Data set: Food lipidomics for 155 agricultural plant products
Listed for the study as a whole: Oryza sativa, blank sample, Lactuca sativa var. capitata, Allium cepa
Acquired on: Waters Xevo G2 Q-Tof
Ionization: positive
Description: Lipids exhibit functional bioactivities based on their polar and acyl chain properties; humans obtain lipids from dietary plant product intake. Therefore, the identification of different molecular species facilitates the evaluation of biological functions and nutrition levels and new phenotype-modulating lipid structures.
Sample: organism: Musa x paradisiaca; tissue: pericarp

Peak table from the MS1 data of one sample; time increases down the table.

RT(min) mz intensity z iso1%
10.60 155.116 5.8e2 - -
10.60 1166.067 3.8e2 - -
10.60 128.111 3.7e2 - -
10.60 1016.944 3.4e2 - -
10.60 688.499 3.3e2 - -
10.60 190.958 1.1e3 - -
10.60 1012.919 8.0e2 1 60
10.61 967.911 1.6e3 - -
10.61 1214.941 3.1e2 - -
10.62 987.924 4.5e2 - -
10.62 978.919 3.6e2 - -
10.62 1007.902 3.3e2 1 44
10.63 149.025 9.8e2 - -
10.63 966.925 9.6e2 - -
10.63 1008.936 7.8e2 - -
10.63 922.870 6.0e2 - -
10.63 1213.916 4.4e2 - -
10.63 691.507 2.9e2 - -
10.63 248.164 2.8e2 - -
10.64 171.151 5.8e2 - -
10.64 936.893 5.6e2 - -
10.64 882.891 4.5e2 - -
10.64 1012.936 4.2e2 - -
10.64 1055.764 3.5e2 - -
10.64 198.160 3.0e2 - -
10.64 428.383 2.8e2 - -
10.64 188.958 1.1e3 - -
10.64 690.515 3.9e2 - -
10.64 199.165 3.0e2 - -
10.64 714.503 2.9e2 - -
10.65 974.910 8.7e2 - -
10.65 895.815 2.9e2 - -
10.65 114.093 4.0e2 - -
10.65 171.148 6.1e2 - -
10.65 139.126 5.7e2 - -
10.65 1004.929 3.3e2 - -
10.65 960.781 3.3e2 1 76
10.66 937.882 4.6e2 - -
10.66 129.103 4.5e2 - -
10.66 1007.940 4.0e2 - -
